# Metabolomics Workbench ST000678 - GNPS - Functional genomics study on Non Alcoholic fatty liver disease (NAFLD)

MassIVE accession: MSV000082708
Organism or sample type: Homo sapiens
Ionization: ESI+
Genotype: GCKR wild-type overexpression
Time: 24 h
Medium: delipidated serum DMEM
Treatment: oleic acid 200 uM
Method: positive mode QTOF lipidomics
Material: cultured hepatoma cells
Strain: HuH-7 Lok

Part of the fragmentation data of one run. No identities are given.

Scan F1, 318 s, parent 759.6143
759.614:17.4, 741.515:3.1, 701.557:100.0, 699.540:25.5, 640.466:6.3, 618.523:9.5, 618.492:1.3, 618.463:4.7, 600.502:4.5, 574.490:20.1, 573.480:2.9, 505.313:1.6, 364.290:10.1, 363.300:3.5, 363.277:3.8, 339.293:1.9, 335.254:1.4, 184.072:20.8

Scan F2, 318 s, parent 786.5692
786.568:97.9, 768.557:2.0, 728.521:100.0, 726.518:1.6, 645.544:11.4, 627.534:3.5, 601.509:1.8, 184.073:18.8

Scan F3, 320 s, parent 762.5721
762.573:26.9, 704.522:100.0, 621.542:1.4, 184.073:13.7

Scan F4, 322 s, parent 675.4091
657.569:2.2, 657.525:8.3, 534.458:6.5, 184.073:100.0, 124.999:1.9

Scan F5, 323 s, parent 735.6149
735.606:14.7, 677.559:100.0, 594.509:1.1, 576.511:2.9, 550.491:50.9, 549.484:6.6, 340.292:7.2, 339.294:5.2, 313.272:1.2, 184.073:22.6

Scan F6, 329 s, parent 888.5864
888.575:77.8, 871.551:50.5, 853.558:9.5, 853.526:3.9, 835.546:3.8, 830.642:2.2, 830.587:3.8, 830.559:2.8, 828.503:9.1, 805.554:6.3, 749.529:2.0, 699.529:5.7, 628.537:7.9, 627.535:3.6, 626.515:5.6, 389.306:100.0, 387.290:28.5, 385.274:81.5

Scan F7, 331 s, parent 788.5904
788.589:24.7, 730.537:100.0, 599.503:1.6, 184.073:13.5

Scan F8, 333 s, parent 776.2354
776.231:100.0, 741.194:10.2, 730.540:18.5, 718.540:27.4, 717.452:4.9, 593.460:3.2, 519.137:3.7, 503.107:9.9, 445.119:16.2, 429.088:14.8, 371.101:27.6, 355.071:22.9, 341.019:9.7, 297.083:4.4, 281.049:10.4, 266.999:4.0, 223.064:3.9, 184.073:11.5

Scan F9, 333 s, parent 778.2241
778.226:100.0, 761.535:7.1, 752.532:7.6, 743.202:6.4, 730.539:8.5, 720.539:10.4, 505.103:7.1, 447.121:8.8, 431.084:7.9, 373.097:10.5, 372.099:5.9, 371.101:12.9, 357.068:9.0, 355.068:9.4, 339.290:13.4, 325.274:9.9, 281.049:6.5, 184.073:57.3

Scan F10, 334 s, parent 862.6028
862.611:28.5, 845.492:1.9, 804.551:100.0, 731.528:1.4, 602.524:4.5, 538.517:3.6, 520.510:1.0, 184.072:11.1

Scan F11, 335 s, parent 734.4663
734.475:26.9, 731.542:3.6, 593.499:6.7, 593.453:5.3, 549.488:100.0, 313.276:2.8, 187.081:4.9, 186.078:21.9, 185.076:21.5, 184.073:52.0

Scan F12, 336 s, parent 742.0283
742.031:32.5, 740.158:1.9, 732.522:1.9, 731.540:87.7, 730.538:95.8, 694.452:12.2, 693.452:14.9, 682.453:4.8, 570.454:3.8, 569.457:11.6, 558.463:2.2, 547.478:3.8, 477.322:3.7, 476.318:3.1, 185.079:2.3, 184.073:100.0, 146.982:2.7, 125.001:1.7

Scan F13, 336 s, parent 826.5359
826.544:100.0, 808.587:5.8, 768.560:1.9, 767.466:10.6, 643.473:10.6, 627.524:0.6, 621.485:0.9, 184.073:3.9

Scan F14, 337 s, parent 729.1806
727.520:2.6, 727.493:3.9, 727.202:3.5, 726.570:3.5, 726.543:2.6, 726.501:14.9, 718.518:2.6, 705.545:11.2, 705.514:2.6, 704.590:4.3, 704.526:10.4, 694.464:5.1, 476.314:3.2, 341.307:5.4, 219.180:4.3, 185.076:14.4, 184.073:100.0, 124.997:2.7

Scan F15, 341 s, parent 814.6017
814.600:31.9, 756.551:100.0, 731.530:1.7, 629.540:1.1, 625.518:4.7, 184.073:12.1

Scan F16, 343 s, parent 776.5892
776.578:70.1, 758.533:1.4, 718.537:100.0, 591.518:1.1, 340.292:21.5, 339.290:18.1, 184.073:18.4

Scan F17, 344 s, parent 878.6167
861.548:14.1, 860.610:4.4, 601.517:100.0, 536.501:2.6, 313.273:4.9

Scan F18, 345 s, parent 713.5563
713.550:100.0, 696.447:0.7, 654.480:15.6, 572.477:60.2, 571.473:4.3, 530.489:10.5, 340.286:0.6, 339.289:0.7, 311.252:0.8, 286.243:1.3, 285.243:1.1, 184.075:0.7

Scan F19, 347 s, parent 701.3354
560.471:100.0, 559.516:1.9, 559.476:15.1, 557.715:1.9, 300.268:3.5, 299.256:6.3, 286.258:2.7, 286.237:2.0, 285.232:4.8, 184.073:27.4

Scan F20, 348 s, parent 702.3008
685.567:11.4, 685.541:4.6, 685.515:3.2, 684.523:7.5, 561.472:38.0, 560.481:7.2, 559.454:4.8, 547.473:15.9, 429.086:1.7, 371.095:2.4, 185.080:5.0, 184.072:100.0

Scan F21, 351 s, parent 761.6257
756.567:2.0, 744.546:3.4, 718.447:2.1, 703.651:1.8, 703.576:100.0, 621.502:1.3, 621.475:1.9, 620.541:2.2, 620.481:6.0, 620.446:1.3, 589.532:1.1, 589.510:1.5, 577.518:10.0, 576.507:49.0, 575.503:6.5, 186.081:1.9, 185.077:2.8, 184.074:29.9

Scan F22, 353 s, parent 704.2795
702.334:2.3, 686.558:5.8, 185.077:21.4, 184.073:100.0, 125.000:3.1, 86.098:1.3

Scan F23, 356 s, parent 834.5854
834.588:100.0, 776.625:0.7, 776.571:2.2, 734.566:2.0, 733.563:6.5, 732.557:2.6, 692.463:0.7, 692.436:1.3, 676.451:3.2, 649.544:2.3, 649.508:5.1, 647.460:2.0, 563.354:2.1, 262.054:2.8, 222.094:1.0, 207.997:0.8, 185.075:1.1, 184.074:12.6

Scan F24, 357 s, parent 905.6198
888.566:19.4, 628.537:100.0, 627.532:20.1, 340.294:2.1, 339.288:2.5

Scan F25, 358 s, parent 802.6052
744.550:100.0, 732.560:7.5, 647.495:1.5, 617.554:2.5, 602.530:1.5, 549.491:1.3, 366.299:1.2, 340.301:1.3, 220.177:3.0, 219.173:3.8, 184.072:15.1

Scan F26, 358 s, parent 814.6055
814.599:29.1, 756.553:100.0, 629.541:6.2, 184.073:12.0

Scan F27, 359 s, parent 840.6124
840.615:28.7, 782.567:100.0, 757.558:5.8, 655.584:1.3, 655.551:2.7, 655.519:1.1, 654.535:1.4, 651.545:1.6, 184.074:12.1

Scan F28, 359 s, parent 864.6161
864.621:26.9, 806.566:100.0, 733.559:12.9, 732.552:3.5, 679.554:3.1, 604.536:9.1, 184.073:11.1

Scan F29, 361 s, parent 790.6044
790.605:18.3, 732.553:100.0, 649.506:4.1, 605.541:2.0, 404.389:2.4, 369.352:5.9, 184.073:13.8

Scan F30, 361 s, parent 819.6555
802.569:1.5, 732.551:100.0, 366.313:1.6, 365.309:1.3, 339.287:1.5, 184.073:11.2

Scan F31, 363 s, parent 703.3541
685.558:3.1, 562.490:40.5, 561.486:3.5, 184.073:100.0

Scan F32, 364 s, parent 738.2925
733.574:1.5, 733.542:2.5, 732.553:3.5, 721.548:2.9, 720.554:2.3, 696.467:1.4, 684.449:1.9, 679.480:1.6, 609.923:1.3, 597.486:100.0, 549.485:4.9, 522.522:3.8, 478.330:2.8, 476.313:4.2, 313.268:2.0, 311.256:3.6, 309.243:2.1, 184.072:4.1

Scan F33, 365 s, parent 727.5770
727.571:100.0, 668.499:22.4, 586.491:8.9, 585.497:0.5, 544.507:10.7, 522.522:1.2, 184.074:0.5, 146.982:0.7

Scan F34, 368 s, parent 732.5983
730.217:16.1, 549.484:3.1, 496.339:6.9, 494.322:2.0, 478.328:2.7, 476.311:3.3, 185.167:5.3, 185.067:2.5, 184.962:6.8, 184.856:5.5, 184.072:100.0, 166.062:2.3, 125.000:10.2, 86.098:4.6

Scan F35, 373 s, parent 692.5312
551.494:100.0, 550.489:17.3, 549.486:10.6, 184.073:6.4

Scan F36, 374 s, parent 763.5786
763.583:100.0, 758.567:3.1, 746.566:2.9, 720.452:0.6, 623.504:18.5, 622.533:1.2, 622.489:1.3, 591.525:1.3, 578.521:25.8, 577.517:3.1, 187.081:1.3, 186.077:3.6, 185.075:3.4, 184.073:7.3

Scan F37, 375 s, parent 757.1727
755.558:11.9, 755.512:7.5, 754.541:11.3, 749.590:5.0, 747.565:3.7, 742.535:2.5, 733.593:8.7, 733.560:3.7, 732.596:9.3, 732.555:11.7, 722.499:8.0, 597.494:3.3, 549.495:3.2, 503.332:4.1, 185.076:14.2, 184.073:100.0, 86.101:2.1

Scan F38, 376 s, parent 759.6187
757.153:16.6, 576.505:2.6, 523.357:2.2, 185.076:42.0, 184.962:5.0, 184.073:100.0, 125.000:9.9, 86.098:4.0

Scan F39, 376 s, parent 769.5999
767.090:4.8, 758.572:100.0, 754.541:5.3, 733.473:3.5, 721.490:9.6, 710.481:67.2, 709.476:6.9, 628.527:19.3, 627.531:6.6, 626.531:5.4, 600.509:13.8, 597.493:5.8, 586.485:46.7, 585.483:4.1, 564.505:16.9, 184.073:36.9, 146.982:9.2

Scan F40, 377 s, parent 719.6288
717.307:1.9, 701.594:1.1, 578.512:43.5, 577.508:9.4, 576.507:11.1, 184.073:100.0, 125.000:2.3, 86.098:1.1

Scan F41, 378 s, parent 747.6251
745.187:13.2, 564.503:2.3, 185.076:44.3, 184.073:100.0, 125.000:8.2, 86.098:3.2

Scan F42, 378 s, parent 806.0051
786.601:6.0, 785.619:4.0, 785.595:12.6, 785.563:7.3, 784.613:3.7, 784.584:6.9, 748.585:8.0, 748.552:3.3, 747.572:100.0, 747.506:26.5, 746.575:8.1, 650.519:8.8, 649.549:4.1, 623.510:15.9, 623.469:4.0, 601.521:4.4, 185.075:4.8, 184.073:38.8

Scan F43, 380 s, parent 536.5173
518.493:100.0, 500.485:9.6, 488.479:2.8, 280.264:8.7, 264.269:1.7, 262.253:69.2, 256.264:1.3, 250.253:6.1, 236.238:2.1

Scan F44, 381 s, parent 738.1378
695.470:71.5, 599.502:14.2, 597.532:4.2, 597.485:100.0, 576.509:11.1, 575.514:5.3, 575.496:30.6, 187.073:4.0, 186.077:9.3, 185.079:11.6, 184.073:32.3, 164.007:15.1, 120.967:3.0

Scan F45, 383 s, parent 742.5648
601.512:100.0, 600.506:11.3, 599.501:6.8, 315.280:1.7, 314.277:3.5, 313.273:3.1, 184.073:5.7

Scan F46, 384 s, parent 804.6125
804.608:87.8, 761.464:1.0, 761.427:1.0, 746.567:100.0, 745.487:1.0, 717.530:1.2, 663.533:3.7, 649.516:7.8, 619.555:2.1, 576.501:1.1, 457.204:1.2, 184.073:17.1

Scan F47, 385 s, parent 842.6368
842.633:22.3, 784.584:100.0, 657.572:1.3, 184.073:11.5

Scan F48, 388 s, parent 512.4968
512.501:100.0, 494.492:100.0, 476.484:2.5, 302.314:1.0, 284.306:1.4, 284.292:3.5, 274.276:3.2, 266.284:2.1, 256.263:16.2, 238.252:4.4, 228.235:4.1, 226.249:1.5

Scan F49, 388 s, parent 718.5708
577.509:100.0, 576.503:14.3, 575.505:9.9, 340.294:1.7, 184.073:20.5

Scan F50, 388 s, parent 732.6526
730.272:3.1, 714.597:6.0, 185.076:20.5, 184.073:100.0, 125.000:3.0, 86.097:1.1

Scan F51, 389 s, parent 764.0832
756.554:6.1, 734.573:33.4, 626.505:2.4, 625.535:2.4, 623.503:100.0, 601.508:5.8, 579.537:96.7, 578.538:6.8, 552.498:3.0, 551.500:4.4, 496.337:1.4, 340.294:1.7, 253.247:2.0, 214.090:4.6, 185.081:6.3, 184.072:11.2, 164.010:2.4

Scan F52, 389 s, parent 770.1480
761.428:2.9, 753.545:3.9, 752.537:3.3, 734.560:2.9, 629.529:88.0, 628.528:100.0, 627.523:48.5, 626.525:20.4, 625.521:8.0, 581.540:56.3, 580.538:45.8, 579.529:9.9, 575.501:3.2, 342.300:4.1, 341.296:7.9, 340.293:9.3, 339.288:4.2, 184.072:25.6

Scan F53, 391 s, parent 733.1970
186.079:4.0, 185.077:19.1, 184.073:100.0, 125.000:3.0

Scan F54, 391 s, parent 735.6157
733.226:15.9, 552.506:2.8, 497.343:5.5, 496.338:3.7, 479.331:3.5, 478.329:2.2, 185.075:39.9, 184.963:6.2, 184.856:2.6, 184.073:100.0, 166.062:2.0, 125.000:10.2, 86.098:4.2

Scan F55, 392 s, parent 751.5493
751.540:83.4, 734.582:2.8, 626.534:14.0, 625.528:1.6, 610.501:1.6, 609.497:2.2, 603.505:3.0, 602.504:3.0, 579.533:100.0, 566.506:2.6, 552.526:2.1, 388.284:4.8, 387.276:5.1, 386.277:6.2, 367.269:1.1, 366.261:5.0, 365.266:3.2, 184.072:2.9

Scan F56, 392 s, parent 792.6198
734.568:25.2, 651.534:100.0, 650.526:1.1, 607.554:26.5, 606.553:4.8, 605.549:3.3, 365.305:1.4, 184.073:11.0

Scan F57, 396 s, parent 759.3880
757.155:3.2, 185.077:12.5, 184.073:100.0, 125.002:3.5

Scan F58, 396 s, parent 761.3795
759.159:17.9, 578.520:2.9, 523.357:1.8, 505.348:1.9, 497.342:3.7, 496.339:2.9, 185.075:33.5, 184.962:5.8, 184.856:4.6, 184.073:100.0, 166.063:2.1, 125.000:10.6, 86.098:4.7

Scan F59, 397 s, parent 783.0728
783.083:5.3, 780.058:7.0, 764.600:12.1, 762.607:51.0, 762.573:46.7, 761.587:35.7, 760.580:57.6, 724.496:66.3, 723.498:100.0, 600.523:30.7, 600.495:29.9, 599.505:83.8, 578.530:33.6, 577.522:33.4, 577.506:9.5, 185.080:9.1, 184.072:55.5, 146.983:22.8

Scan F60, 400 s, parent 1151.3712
1151.359:36.9, 811.596:1.4, 787.614:2.7, 786.608:3.5, 786.572:1.6, 783.572:9.5, 782.615:1.4, 782.569:91.4, 762.589:1.6, 761.619:5.2, 761.578:9.6, 760.584:100.0, 749.621:2.7, 748.628:1.3, 748.573:10.6, 723.499:9.4, 599.503:1.9, 184.073:6.6
